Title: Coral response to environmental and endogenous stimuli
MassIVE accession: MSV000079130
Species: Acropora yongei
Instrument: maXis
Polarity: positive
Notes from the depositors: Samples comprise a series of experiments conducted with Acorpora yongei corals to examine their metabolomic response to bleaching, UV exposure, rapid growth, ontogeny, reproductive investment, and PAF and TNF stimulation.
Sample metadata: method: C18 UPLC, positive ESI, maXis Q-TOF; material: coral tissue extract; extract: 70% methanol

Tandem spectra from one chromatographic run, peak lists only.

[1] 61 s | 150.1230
105.054 (9)
106.070 (14)
116.936 (10)
118.068 (10)
119.076 (12)
120.082 (46)
120.927 (10)
134.097 (47)
134.948 (11)
135.105 (100)
136.030 (5)
136.107 (17)

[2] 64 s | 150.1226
93.067 (8)
95.106 (2)
103.052 (7)
105.068 (6)
116.934 (7)
117.934 (6)
118.060 (8)
120.079 (21)
122.097 (8)
123.008 (7)
126.966 (6)
133.084 (6)
134.016 (3)
134.097 (36)
134.942 (8)
135.034 (3)
135.104 (100)
136.108 (17)
136.932 (6)
150.126 (26)

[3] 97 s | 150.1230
90.051 (10)
90.977 (11)
106.058 (11)
108.086 (17)
115.058 (18)
116.929 (11)
118.975 (14)
120.082 (24)
121.084 (10)
122.059 (12)
122.101 (13)
134.098 (83)
135.106 (100)
136.107 (72)
148.067 (8)
150.126 (23)

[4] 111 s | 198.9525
96.939 (30)
112.965 (15)
113.961 (16)
116.931 (25)
116.947 (13)
120.958 (18)
122.950 (28)
128.905 (16)
131.970 (16)
132.910 (13)
134.944 (13)
138.952 (31)
139.958 (13)
140.960 (69)
148.948 (15)
153.953 (16)
156.964 (100)
158.969 (38)
174.976 (22)
175.974 (14)
176.977 (27)
192.903 (16)

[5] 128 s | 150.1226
91.057 (13)
106.064 (17)
116.931 (10)
117.071 (18)
120.080 (23)
121.085 (13)
134.097 (14)
134.940 (21)
135.105 (100)
135.127 (12)
136.108 (19)
150.126 (30)

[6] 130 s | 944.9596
256.124 (100)
321.182 (47)
474.781 (44)
670.377 (75)
764.633 (37)

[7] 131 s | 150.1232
85.946 (12)
94.072 (13)
100.958 (11)
106.064 (8)
107.077 (7)
109.088 (8)
110.977 (11)
116.932 (9)
120.082 (35)
133.091 (7)
134.097 (35)
134.940 (16)
135.104 (100)
136.108 (15)
136.948 (5)
137.062 (5)
137.114 (7)
148.111 (20)

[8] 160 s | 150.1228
91.054 (10)
106.959 (10)
108.088 (10)
116.929 (5)
120.081 (54)
121.087 (8)
122.098 (7)
134.099 (37)
134.950 (6)
135.104 (100)
136.106 (24)
136.937 (8)
137.107 (9)
148.113 (8)

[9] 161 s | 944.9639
107.970 (100)
210.046 (71)
396.967 (93)
554.793 (49)
596.975 (64)
640.089 (64)
671.872 (34)
685.174 (86)
726.731 (47)
733.162 (64)
804.657 (66)
929.983 (53)
932.691 (44)
940.451 (85)
942.594 (37)

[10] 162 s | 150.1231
90.952 (9)
96.081 (8)
103.050 (9)
105.062 (9)
106.067 (11)
107.074 (9)
117.069 (9)
119.074 (9)
120.081 (37)
121.087 (9)
132.080 (10)
133.077 (12)
134.097 (56)
134.133 (4)
135.034 (3)
135.104 (100)
136.037 (5)
136.108 (31)
136.983 (5)
137.132 (5)
138.087 (10)
150.126 (18)

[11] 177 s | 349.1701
111.082 (56)
113.964 (86)
121.065 (60)
135.939 (52)
145.015 (48)
167.016 (26)
176.903 (62)
197.038 (100)
211.063 (48)
215.037 (62)
217.081 (73)
240.898 (70)
259.140 (37)
274.858 (63)
281.002 (60)
321.890 (73)

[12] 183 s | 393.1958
119.017 (66)
120.081 (100)
121.096 (62)
137.102 (66)
149.027 (71)
194.901 (69)
211.123 (64)
213.077 (61)
255.055 (75)
261.027 (70)
262.895 (65)
267.178 (77)
268.103 (58)
290.987 (71)
295.896 (58)
305.890 (68)
311.105 (83)
320.851 (90)
325.129 (81)
329.167 (69)
335.177 (75)
376.875 (61)

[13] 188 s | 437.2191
129.101 (70)
133.130 (100)
158.959 (100)
165.138 (93)
205.865 (48)
239.100 (50)
265.105 (96)
269.016 (70)
294.860 (66)
299.175 (82)
307.141 (68)
313.032 (70)
331.135 (95)
333.202 (86)
335.028 (70)
359.196 (71)
364.025 (57)
399.187 (45)
400.938 (70)
414.217 (75)
432.255 (95)
435.214 (89)

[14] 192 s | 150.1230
90.975 (7)
91.055 (8)
94.064 (7)
103.052 (3)
106.992 (5)
108.090 (9)
119.073 (6)
120.081 (26)
122.101 (7)
134.097 (57)
134.950 (5)
135.043 (6)
135.105 (100)
136.107 (28)
136.127 (6)
137.123 (6)
148.113 (5)
150.126 (34)

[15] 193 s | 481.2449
129.103 (100)
207.997 (56)
211.087 (67)
218.965 (84)
227.057 (90)
239.085 (74)
249.105 (56)
259.088 (69)
267.116 (60)
283.158 (76)
305.953 (63)
315.091 (59)
338.875 (77)
344.921 (56)
349.058 (66)
360.664 (93)
384.903 (83)
389.897 (61)
396.202 (70)
397.352 (77)
417.825 (84)
466.174 (61)

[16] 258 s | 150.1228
93.071 (4)
94.063 (3)
94.076 (3)
96.076 (4)
105.058 (3)
106.066 (6)
107.075 (5)
108.076 (3)
116.057 (4)
116.938 (3)
117.072 (3)
118.066 (3)
120.080 (12)
121.089 (8)
122.096 (4)
133.075 (3)
134.098 (34)
134.943 (3)
135.105 (100)
135.127 (4)
136.106 (10)
148.110 (3)

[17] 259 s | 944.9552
323.158 (71)
361.776 (49)
363.023 (53)
378.972 (49)
388.049 (60)
558.859 (75)
571.073 (81)
579.316 (50)
598.805 (65)
612.981 (72)
621.679 (50)
637.338 (50)
658.823 (59)
662.424 (69)
666.626 (54)
685.195 (100)
694.342 (74)
772.004 (54)
790.840 (68)
799.865 (68)
807.284 (47)
839.934 (47)

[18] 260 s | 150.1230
93.067 (3)
94.067 (4)
105.058 (5)
106.004 (5)
106.062 (3)
107.073 (12)
116.934 (3)
117.071 (5)
119.071 (4)
120.080 (25)
120.923 (4)
121.084 (7)
133.086 (4)
134.096 (37)
135.105 (100)
136.107 (9)
138.092 (5)
148.121 (4)

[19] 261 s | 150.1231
85.903 (5)
103.052 (4)
106.063 (15)
107.074 (6)
108.080 (5)
117.061 (6)
119.076 (4)
120.081 (20)
121.085 (11)
122.098 (7)
133.075 (5)
134.097 (59)
135.075 (3)
135.105 (100)
136.108 (25)
137.039 (4)
148.114 (7)

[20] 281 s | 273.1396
107.087 (29)
113.987 (52)
149.093 (24)
190.086 (18)
199.092 (30)
199.148 (18)
206.120 (18)
222.135 (34)
226.125 (23)
231.138 (29)
235.128 (57)
244.132 (100)
245.146 (22)
253.138 (34)
262.148 (26)

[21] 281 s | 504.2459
121.065 (83)
137.057 (80)
140.042 (67)
235.126 (91)
239.088 (62)
249.112 (87)
264.155 (65)
276.133 (62)
305.083 (66)
316.053 (72)
355.250 (80)
369.127 (67)
433.162 (63)
447.241 (66)
453.230 (91)
453.257 (75)
486.239 (72)
487.261 (80)
488.257 (100)
489.300 (99)
491.288 (62)
499.714 (88)

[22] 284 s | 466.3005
158.082 (46)
171.117 (13)
187.113 (15)
199.149 (18)
201.164 (13)
209.133 (30)
211.149 (18)
213.164 (33)
223.146 (14)
225.163 (16)
227.144 (24)
227.179 (15)
241.195 (16)
293.224 (16)
295.203 (15)
295.240 (13)
319.243 (59)
320.246 (22)
337.253 (100)
338.258 (28)
412.284 (75)
413.289 (26)

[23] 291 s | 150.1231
91.054 (3)
94.066 (3)
103.050 (4)
105.048 (3)
106.066 (3)
107.070 (8)
118.064 (3)
120.081 (32)
121.078 (5)
122.096 (5)
126.884 (3)
131.156 (3)
132.083 (4)
134.097 (48)
134.944 (3)
134.983 (4)
135.055 (4)
135.105 (100)
136.109 (16)
137.114 (6)
138.090 (3)
148.112 (5)

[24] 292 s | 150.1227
93.070 (2)
95.077 (2)
103.052 (5)
104.051 (2)
106.063 (3)
107.074 (9)
108.091 (3)
108.905 (3)
109.086 (3)
118.073 (3)
119.063 (6)
120.080 (12)
121.079 (2)
122.085 (3)
132.083 (3)
134.097 (47)
134.145 (4)
134.941 (7)
135.105 (100)
136.108 (9)

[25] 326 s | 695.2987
109.102 (81)
158.964 (75)
220.931 (73)
228.078 (87)
248.136 (86)
275.036 (70)
278.884 (78)
281.092 (97)
335.200 (69)
391.184 (72)
423.884 (87)
441.866 (75)
459.257 (77)
464.968 (86)
468.317 (86)
474.491 (77)
523.316 (73)
555.219 (80)
613.829 (73)
615.779 (100)
632.994 (97)
633.310 (70)

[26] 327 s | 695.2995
158.965 (99)
197.072 (77)
197.122 (70)
242.197 (64)
259.214 (80)
271.116 (61)
295.124 (63)
311.123 (60)
321.165 (70)
334.035 (67)
349.174 (90)
357.166 (70)
398.222 (71)
404.209 (74)
410.822 (61)
471.220 (73)
525.230 (70)
539.289 (84)
552.358 (70)
631.749 (100)
638.731 (64)
693.467 (71)

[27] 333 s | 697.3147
219.106 (64)
247.124 (51)
255.081 (51)
276.123 (73)
276.881 (60)
295.096 (48)
329.175 (70)
355.213 (51)
357.160 (100)
381.160 (50)
409.238 (54)
410.801 (49)
428.873 (61)
474.803 (60)
481.055 (52)
487.994 (51)
505.210 (64)
506.965 (51)
534.833 (49)
555.172 (49)
566.768 (51)
567.882 (69)

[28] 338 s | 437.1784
99.081 (52)
138.914 (43)
139.113 (64)
159.080 (46)
183.078 (44)
184.895 (46)
189.132 (50)
206.923 (57)
273.938 (68)
279.121 (49)
300.926 (42)
303.130 (100)
317.165 (46)
339.854 (49)
349.270 (46)
349.430 (61)
360.196 (57)
363.232 (54)
375.216 (47)
377.253 (42)
389.140 (42)
401.230 (58)

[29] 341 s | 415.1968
91.055 (5)
105.070 (9)
107.086 (10)
115.062 (6)
117.070 (7)
119.086 (100)
120.091 (13)
125.101 (7)
133.067 (9)
134.073 (5)
135.079 (19)
139.003 (4)
172.994 (4)
240.197 (5)
287.090 (5)
289.069 (5)
298.332 (5)
307.158 (5)
341.169 (5)
369.915 (5)
396.100 (5)
415.202 (4)

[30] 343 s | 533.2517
98.069 (92)
153.073 (63)
173.057 (81)
186.968 (64)
267.165 (55)
277.142 (78)
279.150 (64)
312.912 (72)
320.894 (65)
323.191 (59)
329.074 (65)
333.159 (62)
366.303 (100)
389.155 (63)
425.008 (59)
430.350 (76)
432.872 (96)
473.218 (67)
476.067 (65)
477.209 (60)
531.268 (64)
531.323 (56)

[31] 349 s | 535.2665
93.019 (27)
104.107 (27)
203.101 (27)
207.103 (27)
209.079 (46)
213.135 (23)
220.933 (23)
245.148 (27)
261.107 (30)
263.163 (26)
293.143 (46)
293.181 (22)
315.197 (25)
319.195 (23)
323.158 (25)
357.173 (30)
385.227 (25)
405.225 (25)
465.238 (23)
477.290 (24)
533.278 (100)
533.348 (40)

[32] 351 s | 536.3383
104.108 (100)
121.098 (8)
123.081 (9)
132.103 (41)
133.100 (9)
179.107 (9)
185.041 (9)
245.204 (10)
251.019 (12)
251.091 (10)
252.124 (9)
307.235 (9)
310.951 (9)
314.926 (10)
319.189 (8)
349.199 (10)
363.205 (12)
366.886 (8)
417.248 (11)
423.245 (9)
434.218 (10)
534.295 (9)

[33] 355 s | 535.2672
104.109 (100)
105.111 (21)
132.102 (61)
178.112 (22)
205.089 (17)
207.055 (17)
238.962 (18)
253.922 (17)
255.199 (24)
256.121 (18)
259.076 (19)
265.110 (18)
265.149 (19)
293.168 (17)
305.164 (21)
306.148 (23)
309.129 (19)
320.150 (19)
376.316 (24)
386.123 (18)
532.383 (18)
533.282 (44)

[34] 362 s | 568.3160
104.105 (10)
119.089 (10)
123.081 (10)
140.085 (10)
184.074 (100)
195.096 (10)
197.083 (12)
205.095 (9)
251.054 (9)
262.924 (9)
276.037 (10)
288.927 (10)
291.195 (9)
349.203 (9)
405.851 (12)
425.853 (10)
439.251 (9)
461.302 (10)
464.835 (9)
504.102 (10)
509.334 (9)
565.314 (9)

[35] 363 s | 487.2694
121.061 (72)
135.004 (96)
149.057 (75)
157.028 (77)
173.119 (77)
175.076 (86)
198.878 (66)
236.097 (70)
239.146 (100)
253.050 (80)
271.076 (73)
273.181 (70)
274.103 (63)
307.961 (90)
311.263 (68)
325.244 (70)
331.214 (69)
334.915 (89)
357.335 (65)
392.854 (68)
394.829 (65)
433.265 (76)

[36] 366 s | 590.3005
104.109 (85)
105.111 (14)
146.979 (14)
205.197 (14)
243.130 (16)
272.934 (14)
281.169 (19)
281.950 (15)
336.129 (15)
341.245 (17)
353.223 (16)
377.157 (14)
407.256 (15)
407.938 (17)
419.808 (14)
423.187 (16)
428.782 (15)
465.113 (14)
498.962 (14)
531.245 (100)
531.336 (14)
532.245 (71)

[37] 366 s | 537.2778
119.082 (71)
123.039 (99)
126.024 (72)
132.102 (97)
155.977 (65)
249.105 (69)
253.101 (87)
265.100 (65)
265.171 (74)
283.104 (100)
293.178 (90)
362.231 (71)
379.290 (75)
402.961 (75)
407.946 (79)
421.788 (71)
429.281 (87)
443.301 (76)
461.122 (65)
473.338 (85)
491.208 (76)
535.322 (99)

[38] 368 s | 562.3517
104.107 (100)
133.108 (31)
193.050 (29)
195.102 (31)
195.132 (30)
240.132 (41)
248.130 (36)
309.153 (35)
311.864 (32)
312.219 (30)
325.086 (34)
351.009 (29)
353.183 (40)
364.933 (33)
376.852 (30)
382.872 (40)
404.497 (29)
416.956 (30)
447.195 (31)
461.272 (36)
473.079 (37)
559.324 (38)

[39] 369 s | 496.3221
109.065 (11)
163.035 (13)
184.075 (100)
185.006 (15)
185.078 (20)
197.072 (11)
211.098 (13)
221.191 (14)
276.841 (11)
308.098 (13)
322.247 (12)
332.966 (12)
335.242 (14)
371.279 (11)
392.829 (15)
411.193 (11)
417.301 (12)
422.337 (11)
437.235 (11)
438.876 (11)
493.351 (11)
496.325 (11)

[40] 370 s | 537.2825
97.063 (74)
109.100 (69)
123.042 (68)
135.991 (75)
183.027 (68)
195.096 (78)
203.108 (85)
217.123 (83)
239.091 (76)
249.169 (85)
277.139 (82)
291.120 (88)
291.148 (79)
295.192 (79)
305.209 (90)
417.269 (68)
420.254 (76)
446.850 (100)
454.968 (92)
479.369 (72)
535.262 (81)
535.341 (74)

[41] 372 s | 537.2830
123.079 (83)
163.071 (91)
173.133 (65)
194.940 (77)
219.133 (80)
241.918 (74)
253.114 (62)
265.259 (64)
317.020 (85)
344.068 (77)
353.830 (82)
378.074 (73)
381.227 (88)
383.211 (76)
388.218 (99)
393.269 (85)
403.281 (95)
406.192 (80)
449.200 (100)
463.343 (74)
466.304 (86)
472.400 (71)

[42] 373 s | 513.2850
104.107 (100)
107.089 (62)
133.100 (50)
139.017 (53)
163.157 (64)
192.928 (49)
206.934 (60)
218.215 (57)
253.133 (66)
263.199 (49)
282.091 (58)
297.131 (51)
311.141 (57)
338.861 (65)
369.123 (60)
373.237 (60)
387.877 (51)
394.857 (51)
413.306 (47)
422.808 (44)
429.224 (49)
467.237 (49)

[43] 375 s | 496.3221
98.986 (3)
104.108 (29)
125.001 (5)
137.100 (3)
177.124 (5)
181.096 (3)
184.033 (4)
184.075 (100)
185.077 (10)
205.120 (2)
250.187 (3)
258.110 (6)
313.273 (7)
323.112 (2)
350.924 (3)
374.854 (3)
381.223 (3)
419.181 (2)
420.270 (3)
435.252 (2)
478.330 (9)
479.328 (4)

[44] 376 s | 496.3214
104.108 (43)
107.968 (7)
122.035 (9)
125.003 (7)
137.135 (7)
179.090 (7)
179.146 (7)
184.075 (100)
185.077 (19)
197.888 (6)
258.099 (6)
265.172 (7)
273.087 (7)
313.270 (9)
321.208 (9)
323.089 (7)
346.834 (7)
349.062 (9)
374.830 (7)
378.271 (7)
397.852 (7)
419.252 (9)

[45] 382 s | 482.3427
104.077 (8)
104.106 (100)
105.113 (9)
109.100 (7)
125.001 (20)
127.005 (7)
167.982 (9)
179.179 (8)
184.074 (91)
204.104 (7)
239.080 (7)
309.122 (8)
330.690 (10)
339.284 (14)
340.185 (7)
349.114 (9)
398.830 (8)
403.321 (7)
406.256 (11)
407.171 (8)
421.207 (16)
480.218 (10)

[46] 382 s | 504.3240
104.108 (26)
133.103 (15)
153.051 (12)
161.140 (16)
168.139 (18)
283.912 (17)
292.164 (16)
295.168 (13)
342.888 (12)
343.072 (14)
368.894 (12)
375.251 (13)
391.243 (12)
393.005 (14)
404.798 (14)
441.164 (14)
443.244 (13)
443.311 (12)
445.271 (100)
447.254 (12)
471.315 (12)
483.215 (13)

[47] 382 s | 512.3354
104.105 (17)
163.152 (14)
197.072 (13)
209.084 (14)
227.132 (12)
258.276 (15)
279.087 (12)
285.151 (15)
331.131 (13)
353.266 (17)
357.136 (14)
376.011 (19)
401.110 (13)
410.249 (15)
436.220 (13)
438.330 (17)
453.284 (100)
454.294 (28)
455.282 (16)
457.293 (13)
476.249 (12)
494.236 (13)

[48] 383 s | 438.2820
107.964 (10)
135.043 (12)
149.101 (9)
152.048 (14)
155.017 (10)
174.145 (10)
181.086 (12)
191.139 (11)
211.017 (12)
266.284 (100)
267.289 (29)
277.182 (9)
284.301 (19)
285.299 (17)
291.162 (9)
318.219 (10)
341.165 (10)
345.239 (12)
371.152 (10)
376.273 (10)
412.833 (10)
418.286 (10)

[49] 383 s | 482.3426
104.107 (100)
105.113 (22)
125.000 (19)
151.115 (18)
167.979 (21)
181.088 (20)
183.987 (17)
184.074 (73)
185.087 (21)
213.083 (19)
242.014 (15)
289.872 (15)
295.178 (15)
309.945 (17)
357.964 (14)
397.204 (14)
405.154 (14)
423.233 (14)
423.297 (17)
443.776 (14)
461.315 (23)
463.236 (14)

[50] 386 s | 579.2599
129.092 (10)
149.021 (10)
150.062 (10)
157.008 (10)
158.962 (10)
230.994 (20)
238.123 (9)
249.006 (19)
250.008 (9)
267.006 (10)
277.142 (9)
279.187 (10)
291.157 (10)
322.872 (9)
338.201 (9)
341.053 (15)
351.166 (10)
353.267 (100)
354.270 (45)
363.213 (9)
389.309 (9)
420.825 (10)

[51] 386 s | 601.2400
167.067 (78)
179.141 (65)
194.088 (79)
229.140 (82)
237.147 (74)
271.116 (79)
311.007 (78)
314.280 (88)
330.915 (69)
334.894 (87)
345.025 (75)
373.080 (90)
373.203 (100)
387.266 (65)
393.261 (75)
457.297 (76)
461.259 (99)
535.354 (74)
543.335 (74)
544.324 (65)
569.344 (66)
581.296 (85)

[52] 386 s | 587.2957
120.090 (100)
121.877 (68)
128.072 (70)
181.129 (88)
231.057 (72)
265.208 (70)
293.147 (81)
295.862 (68)
315.191 (72)
349.270 (68)
363.182 (71)
375.849 (74)
412.950 (71)
434.924 (78)
435.240 (78)
438.396 (78)
477.261 (83)
479.285 (71)
528.293 (91)
529.316 (75)
570.322 (72)
585.199 (70)

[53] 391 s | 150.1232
91.055 (3)
106.065 (3)
107.073 (7)
115.054 (3)
119.070 (3)
120.081 (17)
121.082 (4)
134.098 (38)
135.105 (100)
136.108 (13)
148.111 (3)

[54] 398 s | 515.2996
107.966 (79)
115.073 (60)
125.059 (61)
135.084 (84)
149.103 (84)
158.962 (76)
171.049 (73)
181.086 (91)
185.036 (84)
215.048 (100)
267.901 (70)
268.116 (73)
273.141 (66)
308.901 (61)
331.142 (84)
345.254 (90)
374.988 (57)
393.245 (63)
395.201 (71)
427.234 (64)
437.513 (74)
484.291 (93)

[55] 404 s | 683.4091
158.962 (58)
161.016 (68)
195.099 (82)
260.956 (54)
309.892 (86)
321.140 (47)
428.857 (74)
435.327 (100)
465.836 (50)
478.275 (55)
519.164 (82)
543.790 (74)
550.816 (51)
561.206 (66)
565.883 (67)
571.773 (59)
573.917 (76)
583.280 (53)
603.832 (62)
620.782 (55)
629.395 (50)
681.369 (64)

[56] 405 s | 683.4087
107.964 (70)
134.997 (68)
230.927 (88)
239.165 (66)
279.181 (68)
304.861 (64)
347.183 (72)
352.137 (81)
362.860 (78)
385.869 (81)
387.117 (100)
401.246 (66)
445.165 (68)
449.859 (78)
453.183 (77)
521.265 (62)
564.757 (84)
592.346 (77)
597.740 (70)
598.757 (64)
617.341 (70)
627.225 (78)

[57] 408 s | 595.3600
97.027 (63)
122.033 (69)
149.137 (75)
177.131 (73)
195.063 (66)
215.078 (75)
220.966 (80)
275.092 (100)
278.951 (65)
300.982 (62)
319.161 (76)
335.149 (66)
342.906 (80)
379.209 (79)
386.878 (69)
401.158 (63)
441.356 (66)
493.842 (63)
517.361 (68)
577.206 (77)
592.380 (83)
593.341 (76)

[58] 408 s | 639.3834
134.999 (62)
151.078 (64)
210.136 (66)
253.143 (67)
264.188 (67)
267.078 (84)
277.139 (58)
279.167 (55)
298.188 (53)
301.137 (57)
309.192 (54)
375.830 (66)
381.145 (70)
392.252 (60)
395.930 (71)
428.149 (66)
461.285 (58)
549.341 (64)
620.713 (67)
621.378 (55)
637.329 (100)
637.464 (57)

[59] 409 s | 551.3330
134.999 (75)
158.970 (98)
163.078 (85)
194.941 (82)
223.096 (67)
229.201 (80)
257.004 (70)
264.968 (85)
296.873 (80)
343.887 (97)
347.250 (80)
383.854 (92)
403.286 (82)
419.298 (75)
426.848 (80)
461.247 (72)
468.860 (84)
471.177 (66)
480.105 (74)
549.309 (90)
549.358 (100)
549.439 (66)

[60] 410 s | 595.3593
133.020 (85)
151.078 (76)
163.068 (71)
205.098 (60)
215.151 (60)
251.136 (100)
271.316 (65)
278.114 (90)
315.219 (60)
325.144 (68)
330.914 (85)
358.910 (82)
394.869 (65)
408.033 (60)
429.484 (89)
461.345 (67)
464.934 (68)
465.157 (61)
478.793 (83)
486.800 (67)
501.313 (67)
503.883 (67)

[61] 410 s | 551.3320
123.039 (48)
127.038 (46)
137.056 (100)
156.077 (47)
167.059 (52)
192.945 (55)
195.066 (48)
223.128 (47)
269.069 (60)
271.313 (49)
280.899 (48)
320.859 (61)
336.918 (72)
339.183 (50)
351.136 (53)
351.215 (46)
363.255 (58)
379.271 (59)
395.142 (49)
421.299 (46)
423.278 (49)
431.329 (56)

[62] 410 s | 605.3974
121.061 (73)
132.908 (90)
195.099 (73)
301.143 (70)
309.129 (66)
320.118 (73)
321.208 (91)
342.210 (77)
351.181 (87)
352.861 (77)
356.835 (63)
373.199 (93)
377.893 (76)
381.285 (84)
385.005 (100)
477.231 (60)
482.192 (60)
483.197 (84)
511.308 (80)
543.192 (71)
545.323 (70)
568.172 (60)

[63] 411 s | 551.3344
123.086 (94)
140.080 (85)
152.046 (77)
210.904 (91)
213.077 (73)
219.139 (80)
225.073 (89)
301.151 (77)
324.960 (80)
337.137 (76)
363.279 (73)
363.301 (80)
373.814 (79)
379.270 (74)
385.888 (74)
409.894 (100)
417.301 (73)
457.876 (98)
471.306 (94)
492.370 (85)
516.333 (82)
548.373 (80)
